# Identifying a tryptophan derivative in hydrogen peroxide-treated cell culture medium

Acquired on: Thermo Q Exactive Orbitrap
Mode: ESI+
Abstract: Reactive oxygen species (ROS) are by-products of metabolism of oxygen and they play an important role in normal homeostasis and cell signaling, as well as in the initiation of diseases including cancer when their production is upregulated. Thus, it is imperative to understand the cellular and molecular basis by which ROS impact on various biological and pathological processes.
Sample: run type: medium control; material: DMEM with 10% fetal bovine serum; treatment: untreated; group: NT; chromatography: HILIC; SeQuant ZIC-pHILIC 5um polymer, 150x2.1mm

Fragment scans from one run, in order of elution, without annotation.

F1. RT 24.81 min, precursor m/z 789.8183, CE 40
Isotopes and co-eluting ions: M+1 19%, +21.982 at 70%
strong (>30%): 541.8182 710.0898 128.9527 133.8461 430.7957 90.0321

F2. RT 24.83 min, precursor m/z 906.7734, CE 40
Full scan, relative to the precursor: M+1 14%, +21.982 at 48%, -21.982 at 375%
strong (>30%): 658.7700 128.9536
medium (5-30%): 690.5219 561.3644 711.1273 628.3331 369.4288 544.3969 447.6584 186.9335

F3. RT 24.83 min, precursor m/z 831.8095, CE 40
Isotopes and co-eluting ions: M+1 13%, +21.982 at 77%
strong (>30%): 710.9531 157.0825 628.3534 350.9124 353.4297 461.8183 177.0238 280.2645 169.8358

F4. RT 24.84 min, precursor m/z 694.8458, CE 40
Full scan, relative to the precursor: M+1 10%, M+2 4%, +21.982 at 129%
strong (>30%): 446.8444
medium (5-30%): 128.9531 88.3543 111.7986 67.4744 178.6290 461.6143 245.2656 137.4284

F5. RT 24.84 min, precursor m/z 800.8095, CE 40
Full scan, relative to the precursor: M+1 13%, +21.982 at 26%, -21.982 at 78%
strong (>30%): 552.8093 128.9537
medium (5-30%): 711.1149 614.8096 279.2480 186.9385 133.8457

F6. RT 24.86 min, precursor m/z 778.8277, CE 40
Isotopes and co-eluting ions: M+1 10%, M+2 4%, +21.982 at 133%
strong (>30%): 486.8404 530.8252 128.9538
medium (5-30%): 353.4140 710.4905 128.9973 446.8491 193.0276 91.0756 110.0146

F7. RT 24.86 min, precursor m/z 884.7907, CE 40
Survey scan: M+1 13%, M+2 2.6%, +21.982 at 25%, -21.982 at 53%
strong (>30%): 605.7858 128.9539 636.7934 592.8008 477.0905 391.2262 353.4166 226.1918 241.7855 774.9503

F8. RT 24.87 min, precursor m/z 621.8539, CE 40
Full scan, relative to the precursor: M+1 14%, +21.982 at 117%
strong (>30%): 435.8538 128.9536 279.2484 186.9306 372.2156 254.0771 132.9453 67.0029

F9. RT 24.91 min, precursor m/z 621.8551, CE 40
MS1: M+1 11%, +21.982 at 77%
strong (>30%): 128.9532 411.3144 353.4133 116.0166 176.9069 210.8667

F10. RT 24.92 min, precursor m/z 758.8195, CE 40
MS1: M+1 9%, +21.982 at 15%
strong (>30%): 541.8165 128.9536 711.5929 304.8308 742.2308 463.7744 195.1723 128.1414 174.0200 78.9202

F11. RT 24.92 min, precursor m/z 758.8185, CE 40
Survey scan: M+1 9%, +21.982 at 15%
strong (>30%): 711.4412 128.9533 628.3294 405.7430 126.9864 234.2155 223.9075 294.1003 142.9056

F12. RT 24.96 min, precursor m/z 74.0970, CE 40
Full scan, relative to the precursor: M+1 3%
strong (>30%): 74.0970
weak (<5%): 52.5009

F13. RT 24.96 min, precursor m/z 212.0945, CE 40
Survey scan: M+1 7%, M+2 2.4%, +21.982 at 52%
strong (>30%): 212.0956
medium (5-30%): 69.8128 113.8002 94.0212 115.4099

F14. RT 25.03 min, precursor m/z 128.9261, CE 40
strong (>30%): 62.9825
medium (5-30%): 61.9746 54.9803

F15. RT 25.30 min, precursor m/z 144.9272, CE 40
strong (>30%): 121.9662 62.9297
medium (5-30%): 144.9269

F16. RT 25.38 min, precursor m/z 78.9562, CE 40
strong (>30%): 78.9561 63.9986 58.9127 64.6743 54.6368

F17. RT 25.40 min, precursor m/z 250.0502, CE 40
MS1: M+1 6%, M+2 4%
strong (>30%): 218.3561 250.0507 160.9656
medium (5-30%): 158.4521 100.5298 58.9129

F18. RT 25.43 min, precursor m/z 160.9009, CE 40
strong (>30%): 160.9010
medium (5-30%): 69.8128 121.3078 109.8101 68.7904 53.8643 111.3927 56.5494 63.1036 106.5150

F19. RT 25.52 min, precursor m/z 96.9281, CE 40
strong (>30%): 96.9281
medium (5-30%): 54.9235 86.6466 69.4784 66.7914 52.6048

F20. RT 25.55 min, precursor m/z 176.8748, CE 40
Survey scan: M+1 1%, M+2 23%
strong (>30%): 176.8752

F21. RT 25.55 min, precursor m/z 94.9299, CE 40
strong (>30%): 94.9301
medium (5-30%): 74.2951 88.2701
weak (<5%): 58.1033 56.5480

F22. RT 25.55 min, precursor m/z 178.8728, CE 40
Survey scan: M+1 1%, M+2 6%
strong (>30%): 178.8730
medium (5-30%): 115.4027 127.8440 50.0740

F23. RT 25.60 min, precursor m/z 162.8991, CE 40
strong (>30%): 162.8996 100.6650 157.0778 133.3917 155.5481 51.2221 156.3296 75.8670 77.7229

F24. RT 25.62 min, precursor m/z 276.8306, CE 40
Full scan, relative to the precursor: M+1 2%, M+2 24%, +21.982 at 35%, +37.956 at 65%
strong (>30%): 217.0827 217.1087 176.8751
medium (5-30%): 254.7169 184.8496 226.1726 119.9364

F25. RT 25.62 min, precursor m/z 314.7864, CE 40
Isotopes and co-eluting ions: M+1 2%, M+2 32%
strong (>30%): 176.8750 217.0742 217.1014
medium (5-30%): 169.8527

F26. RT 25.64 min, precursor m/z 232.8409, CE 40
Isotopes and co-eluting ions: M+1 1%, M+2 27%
strong (>30%): 176.8751
medium (5-30%): 218.8043

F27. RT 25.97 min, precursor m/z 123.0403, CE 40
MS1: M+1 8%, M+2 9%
strong (>30%): 118.0351 100.0247
medium (5-30%): 73.8760

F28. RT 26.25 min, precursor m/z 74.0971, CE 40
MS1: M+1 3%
strong (>30%): 74.0970
weak (<5%): 63.3649

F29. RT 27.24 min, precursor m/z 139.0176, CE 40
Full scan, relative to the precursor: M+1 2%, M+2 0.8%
strong (>30%): 121.0398 99.5514 56.5481 130.4344 72.4315 93.0753 90.4742 116.0670 61.8516 59.6518

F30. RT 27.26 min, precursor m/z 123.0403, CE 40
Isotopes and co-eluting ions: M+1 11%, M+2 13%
strong (>30%): 100.0247 118.0352
medium (5-30%): 56.5468 100.5286 51.4720

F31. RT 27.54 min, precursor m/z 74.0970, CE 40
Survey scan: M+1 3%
strong (>30%): 74.0970

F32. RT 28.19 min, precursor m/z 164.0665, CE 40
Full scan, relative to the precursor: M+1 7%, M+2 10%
strong (>30%): 100.5293 133.8401 83.5973 106.7774 78.2671 62.6572 82.9117 68.9369

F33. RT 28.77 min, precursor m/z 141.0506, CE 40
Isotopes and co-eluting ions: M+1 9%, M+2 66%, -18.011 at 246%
strong (>30%): 51.6969 76.2968 56.2410 56.2714 57.8374 97.8414 55.6494

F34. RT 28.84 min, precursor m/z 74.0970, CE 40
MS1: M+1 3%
strong (>30%): 74.0970
weak (<5%): 51.2912 57.7444 61.4601 55.1598

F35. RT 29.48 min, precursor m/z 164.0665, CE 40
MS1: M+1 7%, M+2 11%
strong (>30%): 94.2656 62.6565 155.6795 77.0086
